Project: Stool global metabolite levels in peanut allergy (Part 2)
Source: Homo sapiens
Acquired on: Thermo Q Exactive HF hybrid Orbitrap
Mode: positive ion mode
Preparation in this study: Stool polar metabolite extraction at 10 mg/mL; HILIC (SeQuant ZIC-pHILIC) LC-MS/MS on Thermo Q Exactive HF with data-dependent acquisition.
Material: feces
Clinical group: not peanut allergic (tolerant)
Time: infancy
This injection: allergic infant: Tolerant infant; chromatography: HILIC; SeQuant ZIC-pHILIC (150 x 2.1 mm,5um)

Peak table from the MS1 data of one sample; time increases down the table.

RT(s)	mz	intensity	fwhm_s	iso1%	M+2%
640	225.1209	1.5e5	12	-	-
640	188.0670	1.2e5	10	-	-
640	173.0926	1.1e5	18	-	-
641	149.1177	3.0e5	28	-	-
641	329.1438	2.2e5	16	-	-
641	329.1471	2.2e5	12	-	-
641	147.0769	1.3e5	11	-	-
641	180.1598	1.3e5	27	-	-
641	177.5983	1.3e5	8	-	-
641	90.0919	1.1e5	13	-	-
641	105.0681	1.0e5	12	-	-
641	315.1598	9.9e4	10	-	-
642	252.1087	3.1e5	35	-	-
644	274.1884	2.6e5	19	-	-
644	307.1847	1.6e5	41	-	-
644	190.0711	1.4e5	10	-	-
644	225.1223	1.2e5	9	-	-
644	146.0275	1.0e5	11	-	-
645	247.1291	6.0e5	17	-	-
645	228.0984	2.8e5	13	-	-
645	204.1429	2.6e5	19	-	-
645	272.1252	2.5e5	17	-	-
645	169.0975	2.5e5	15	-	-
645	272.1228	2.3e5	23	-	-
645	366.1881	2.0e5	16	31	-
645	290.1541	1.7e5	18	33	-
645	187.1082	1.5e5	16	-	-
645	263.0748	1.0e5	29	-	-
646	274.1862	2.9e5	18	-	-
646	146.9807	2.1e5	42	-	-
647	252.1066	2.6e5	31	-	-
647	290.1512	2.4e5	16	23	-
647	228.0987	2.3e5	7	-	-
647	308.1316	1.2e5	22	25	-
647	325.1375	1.1e5	19	-	-
647	277.1380	1.1e5	23	-	-
647	301.1522	1.0e5	27	-	-
649	286.1385	4.8e5	17	13	-
649	234.0768	2.6e5	29	-	-
649	251.1308	2.5e5	15	18	-
649	395.1864	2.2e5	20	21	-
649	277.0879	1.4e5	23	-	-
649	263.0724	1.4e5	22	-	-
649	175.1084	1.1e5	18	-	-
649	407.1639	1.0e5	19	-	-
649	175.0721	1.0e5	17	-	-
649	308.1354	1.0e5	15	-	-
649	248.0963	9.8e4	19	-	-
650	236.1133	5.7e5	18	9	-
650	286.1405	5.7e5	15	11	-
650	246.1803	3.2e5	17	-	-
650	152.1287	1.7e5	15	-	-
650	342.1580	1.2e5	15	-	-
650	161.0925	1.2e5	19	-	-
650	360.2222	1.1e5	14	-	-
650	86.0971	1.1e5	20	-	-
650	232.1191	9.9e4	18	-	-
652	246.1822	3.5e5	13	-	-
652	395.1827	2.9e5	21	18	-
652	120.0419	2.7e5	7	-	-
652	120.0894	2.3e5	8	-	-
652	204.6208	1.7e5	19	-	-
652	277.1407	1.5e5	14	-	-
652	277.0908	1.5e5	23	-	-
652	232.1169	1.3e5	14	-	-
652	210.0799	1.1e5	7	-	-
653	107.0660	2.1e5	15	-	-
653	195.6150	1.6e5	10	-	-
653	234.0961	1.6e5	28	-	-
653	151.0623	1.4e5	6	-	-
653	288.1203	1.1e5	39	-	-
653	241.1133	1.1e5	13	-	-
653	233.1141	1.0e5	29	-	-
654	234.0982	1.9e5	39	-	-
654	97.9920	1.5e5	47	-	-
654	242.6098	1.1e5	14	-	-
656	135.1020	5.8e5	93	-	-
656	120.0425	2.5e5	4	-	-
656	116.0710	2.3e5	23	-	-
656	234.0779	2.2e5	42	-	-
656	223.1067	2.1e5	15	-	-
656	270.1165	1.5e5	42	-	-
656	177.0957	1.3e5	14	-	-
656	128.0708	1.3e5	14	-	-
656	285.6484	1.3e5	21	33	-
656	219.1348	1.3e5	18	-	-
656	202.0717	1.2e5	14	-	-
656	409.2348	1.2e5	13	-	-
657	118.0796	4.4e5	12	-	-
657	144.9825	4.2e5	15	-	-
657	223.1086	2.8e5	15	-	-
657	195.6157	2.6e5	20	22	-
657	157.0742	2.4e5	14	-	-
657	210.0798	1.5e5	11	-	-
657	171.1497	1.5e5	15	-	-
657	288.1174	1.2e5	33	-	-
657	130.0867	1.1e5	25	-	-
659	226.0707	2.6e5	19	-	-
659	156.0413	2.2e5	9	-	-
660	226.0718	2.9e5	11	15	-
660	288.1089	1.9e5	18	-	-
660	240.1327	1.5e5	18	-	-
660	140.0347	1.3e5	19	-	-
661	416.1793	3.1e5	15	21	-
661	156.1116	2.2e5	12	-	-
661	277.1236	2.0e5	20	-	-
661	191.0781	1.5e5	16	-	-
661	113.1079	1.1e5	21	-	-
661	166.1441	1.1e5	39	-	-
661	231.0986	1.1e5	22	-	-
663	416.1753	3.7e5	17	18	-
663	187.0702	3.2e5	17	-	-
663	169.0974	2.6e5	16	-	-
663	288.1063	2.3e5	19	-	-
663	285.6451	2.0e5	18	42	-
663	271.1300	1.4e5	15	-	-
663	270.1196	1.4e5	33	-	-
663	305.1356	1.4e5	11	-	-
663	305.1328	1.4e5	18	-	-
663	113.1076	1.3e5	11	-	-
663	361.2474	1.3e5	12	39	-
663	111.0445	1.2e5	22	-	-
663	276.1901	1.1e5	13	-	-
663	240.1352	1.1e5	9	-	-
664	268.6508	5.5e5	19	-	-
664	268.6487	5.4e5	19	-	-
664	133.0694	1.3e5	8	-	-
664	255.1439	1.2e5	16	-	-
664	102.0918	1.2e5	8	-	-
664	149.0238	1.2e5	15	-	-
664	233.0623	1.1e5	17	-	-
665	90.0709	3.3e5	11	-	-
665	149.1175	2.4e5	10	-	-
665	259.6457	1.4e5	12	-	-
665	271.1274	1.2e5	22	-	-
665	146.1129	1.2e5	19	-	-
665	276.1931	9.8e4	14	-	-
667	90.0707	3.6e5	8	-	-
667	307.1512	1.5e5	23	-	-
668	90.0399	5.9e5	11	-	-
668	128.0712	4.0e5	19	-	-
668	235.0797	3.3e5	17	-	-
668	273.1096	1.4e5	11	-	-
668	233.0642	1.4e5	16	-	-
668	133.0804	1.3e5	11	-	-
668	186.0737	1.3e5	11	-	-
668	110.0605	1.0e5	20	-	-
670	90.0406	5.4e5	8	-	-
670	165.0950	2.5e5	8	-	-
670	269.1499	1.9e5	27	29	-
670	262.1019	1.5e5	17	-	-
670	86.0971	1.5e5	12	-	-
670	289.1742	1.4e5	18	-	-
670	172.0605	1.0e5	15	-	-
670	255.1461	9.9e4	19	-	-
670	146.0501	9.7e4	18	-	-
671	352.2293	2.9e5	15	-	-
671	129.0920	2.5e5	7	-	-
671	264.1176	2.4e5	15	-	-
671	229.0661	2.0e5	21	-	-
671	307.1482	1.9e5	28	-	-
671	186.0746	1.8e5	15	-	-
671	252.1160	1.7e5	14	-	-
671	361.2437	1.4e5	66	45	-
671	262.1045	1.3e5	22	-	-
671	260.1447	1.2e5	18	-	-
671	259.6433	1.2e5	19	-	-
671	90.0863	1.1e5	15	-	-
671	366.1108	1.0e5	32	-	-
672	289.1770	2.6e5	12	-	-
672	91.0526	2.2e5	14	-	-
674	131.0818	4.0e5	15	-	-
674	264.1201	1.7e5	23	-	-
674	273.1540	1.4e5	17	-	-
674	218.1093	1.1e5	19	-	-
674	432.1691	1.1e5	15	-	-
674	277.1409	9.9e4	9	-	-
675	90.0706	4.7e5	8	-	-
675	235.0778	3.2e5	17	-	-
675	458.2521	2.0e5	13	-	-
675	317.1914	1.8e5	18	-	-
675	273.1568	1.5e5	15	-	-
675	260.0751	1.3e5	14	-	-
675	88.0763	1.3e5	46	-	-
675	440.2153	1.0e5	16	-	-
676	90.0404	5.3e5	10	-	-
676	149.1176	3.1e5	12	-	-
676	230.1273	2.6e5	14	-	-
676	230.1257	2.2e5	13	-	-
676	244.2031	2.2e5	26	-	-
676	162.0766	1.9e5	22	-	-
676	130.0634	1.7e5	12	-	-
676	218.1077	1.3e5	18	-	-
676	72.0815	1.2e5	21	-	-
676	166.1442	1.1e5	15	-	-
676	180.0448	1.1e5	26	-	-
676	114.0666	9.9e4	11	-	-
676	166.0978	9.7e4	16	-	-
678	148.0430	4.6e5	13	-	-
678	102.0919	3.7e5	22	-	-
678	215.0702	3.7e5	14	-	-
678	338.1540	2.5e5	18	9	-
678	317.1947	1.6e5	16	-	-
678	218.1321	1.5e5	15	-	-
678	180.1601	1.3e5	22	-	-
678	260.0778	1.1e5	16	-	-
678	202.1194	1.0e5	14	-	-
679	215.0687	2.4e5	15	-	-
681	233.1122	1.7e5	19	-	-
682	258.1548	2.9e5	16	-	-
682	157.0806	2.7e5	15	-	-
682	232.1282	2.0e5	16	-	-
682	90.0713	2.0e5	8	-	-
682	125.9973	1.7e5	7	-	-
682	357.1741	1.0e5	12	-	-
683	232.1299	2.4e5	14	-	-
683	103.1236	1.1e5	27	-	-
683	212.0525	1.0e5	20	-	-
685	150.0764	5.3e5	13	-	-
685	251.0355	4.5e5	12	-	-
685	84.0450	4.4e5	6	-	-
685	258.1572	2.7e5	18	-	-
685	244.2006	1.9e5	24	-	-
685	212.0541	1.9e5	13	-	-
685	291.1533	1.8e5	16	-	-
685	86.0970	1.5e5	30	-	-
685	127.0216	1.3e5	8	-	-
685	206.1014	1.3e5	9	-	-
685	106.0869	1.1e5	23	-	-
686	302.1332	5.6e5	15	-	-
686	172.0609	2.5e5	15	-	-
686	233.1141	2.3e5	18	-	-
686	171.1495	2.1e5	14	-	-
686	110.0718	1.5e5	10	-	-
687	302.1356	5.4e5	17	-	-
687	256.0916	3.8e5	15	11	-
687	125.9964	2.2e5	12	-	-
687	169.0976	2.0e5	41	-	-
687	291.1561	1.6e5	20	-	-
687	147.1083	1.5e5	16	-	-
687	201.0367	1.2e5	14	-	-
688	256.0936	5.1e5	12	8	-
688	169.0587	2.1e5	14	-	-
688	97.9920	1.5e5	24	-	-
688	169.1339	1.4e5	7	-	-
688	127.0218	1.3e5	8	-	-
690	146.1179	3.5e5	17	-	-
690	206.1028	2.7e5	13	-	-
691	144.9826	4.7e5	38	-	-
691	225.0622	2.0e5	11	-	-
691	253.1169	1.8e5	15	-	-
691	147.0442	1.7e5	14	-	-
691	180.0447	1.1e5	30	-	-
691	126.0484	1.1e5	8	-	-
693	202.0711	5.0e5	17	12	-
693	190.1266	4.9e5	11	9	-
693	130.0866	2.8e5	18	-	-
693	171.1132	2.7e5	36	-	-
693	171.0768	2.0e5	12	-	-
693	317.1469	1.7e5	12	-	-
693	131.0536	1.6e5	22	-	-
693	160.1085	1.5e5	12	-	-
693	367.1189	1.3e5	15	-	-
693	147.1095	1.2e5	8	-	-
693	136.5895	1.2e5	16	-	-
693	245.1257	9.8e4	12	-	-
694	358.1358	3.9e5	27	-	-
694	171.1495	2.3e5	14	-	-
694	317.1437	1.9e5	15	-	-
694	253.1193	1.8e5	12	-	-
694	90.0919	1.8e5	22	-	-
694	84.0813	1.7e5	9	-	-
694	331.1226	1.5e5	15	-	-
694	319.1991	1.2e5	22	-	-
694	149.0809	1.1e5	12	-	-
694	160.1336	1.1e5	19	-	-
694	101.0715	1.0e5	16	-	-
697	152.1283	2.8e5	24	-	-
698	90.0707	2.9e5	17	-	-
698	225.1841	2.2e5	12	-	-
698	134.0815	1.7e5	10	-	-
698	337.1443	1.5e5	13	-	-
698	348.1306	1.4e5	18	32	-
698	227.1286	1.2e5	8	-	-
698	147.0963	1.2e5	6	-	-
698	331.1262	1.1e5	16	-	-
699	148.0930	5.8e5	11	-	-
699	145.0976	4.8e5	11	-	-
699	148.0272	2.6e5	9	-	-
699	337.1406	1.8e5	15	33	-
699	246.0982	1.7e5	14	-	-
699	337.2104	1.7e5	20	-	-
699	244.1666	1.5e5	19	-	-
699	85.0290	9.8e4	9	-	-
701	133.0612	5.8e5	12	-	-
701	170.5903	2.9e5	14	-	-
701	149.0580	2.9e5	8	-	-
701	146.1180	2.6e5	24	-	-
701	171.0768	2.3e5	12	-	-
701	169.1339	2.2e5	23	-	-
701	118.1094	1.9e5	6	-	-
701	115.0869	1.6e5	12	-	-
701	244.1643	1.5e5	22	-	-
701	226.1181	1.4e5	19	-	-
701	351.1744	1.2e5	17	-	-
701	310.0939	1.2e5	19	-	-
701	319.1958	1.2e5	19	-	-
701	190.9774	1.2e5	9	-	-
701	386.1690	1.0e5	14	-	-
701	147.9956	1.0e5	11	-	-
703	90.0401	5.1e5	14	-	-
703	163.1331	3.2e5	37	-	-
703	289.1854	2.9e5	17	-	-
703	117.0663	2.4e5	9	-	-
703	158.0816	2.1e5	14	-	-
703	158.0451	2.0e5	16	-	-
703	134.0816	1.9e5	13	-	-
703	246.0961	1.9e5	12	-	-
703	348.1267	1.8e5	16	-	-
703	432.1686	1.8e5	11	-	-
703	280.1010	1.7e5	8	-	-
703	490.1770	1.6e5	9	-	-
703	157.0975	1.6e5	11	-	-
703	272.1728	1.5e5	23	-	-
703	280.1038	1.2e5	11	-	-
703	166.1441	1.1e5	26	-	-
703	100.1127	1.0e5	16	-	-
703	363.0881	9.9e4	19	-	-
705	90.0712	5.3e5	10	-	-
705	288.1174	2.7e5	14	-	-
705	434.2268	2.3e5	14	-	-
705	386.1645	1.4e5	23	-	-
705	154.0267	1.3e5	12	-	-
705	147.6332	1.3e5	10	-	-
705	301.1436	1.3e5	11	-	-
705	399.2255	1.2e5	17	-	-
706	264.1178	5.7e5	13	-	-
706	233.0777	4.4e5	13	-	-
706	434.2218	3.2e5	21	-	-
706	288.1201	3.0e5	10	-	-
706	117.7819	2.5e5	8	-	-
706	203.1145	2.4e5	14	-	-
706	289.1880	2.3e5	22	-	-
706	91.0526	2.3e5	8	-	-
706	213.0992	2.1e5	8	-	-
706	406.2202	1.6e5	14	-	-
706	192.0242	1.1e5	11	-	-
706	437.1913	1.0e5	10	-	-
708	358.1323	5.1e5	30	-	-
708	233.0756	4.7e5	11	-	-
708	264.1198	4.0e5	14	-	-
708	253.6202	1.9e5	12	35	-
708	69.0343	1.2e5	8	-	-
709	273.1542	6.3e5	13	13	-
709	273.1566	6.2e5	17	13	-
709	90.0709	4.2e5	8	-	-
709	203.1130	2.2e5	16	-	-
709	146.9807	2.1e5	9	-	-
709	81.0535	1.8e5	8	-	-
709	350.1570	1.6e5	6	-	-
709	171.1494	1.3e5	15	-	-
709	104.0900	1.3e5	15	-	-
709	354.2867	1.2e5	8	-	-
711	236.1831	3.1e5	139	-	-
711	118.1202	1.7e5	21	-	-
711	242.1847	1.4e5	15	-	-
711	211.1437	1.2e5	15	-	-
712	436.1867	4.9e5	8	-	-
712	118.1076	2.2e5	24	-	-
712	107.8812	1.5e5	13	-	-
712	77.9453	1.3e5	16	-	-
712	107.8801	1.0e5	14	-	-
714	118.0405	6.3e5	15	-	-
714	101.0416	4.4e5	10	-	-
714	100.0580	3.5e5	15	-	-
714	142.0862	3.0e5	11	-	-
714	272.1705	1.9e5	12	-	-
714	104.0518	1.6e5	14	-	-
714	212.0562	1.6e5	13	-	-
714	350.1536	1.5e5	13	-	-
714	121.7885	9.8e4	12	-	-
715	118.0731	5.8e5	21	-	-
715	82.0657	3.6e5	15	-	-
715	72.0815	3.0e5	11	-	-
715	164.0918	2.4e5	7	-	-
717	118.3915	4.5e5	18	-	-
717	117.7830	4.4e5	15	34	-
717	163.1330	2.7e5	11	-	-
717	152.1284	2.5e5	8	-	-
717	117.6877	1.9e5	16	-	-
717	90.0919	1.9e5	9	-	-
717	86.3667	1.7e5	8	-	-
717	96.0813	1.7e5	10	-	-
717	96.2292	1.2e5	16	-	-
718	118.3923	5.7e5	16	-	-
718	460.2049	4.5e5	24	15	-
718	117.8060	3.8e5	21	-	-
718	88.0399	3.3e5	20	-	-
718	118.3682	3.1e5	15	-	-
718	97.9920	2.4e5	50	-	-
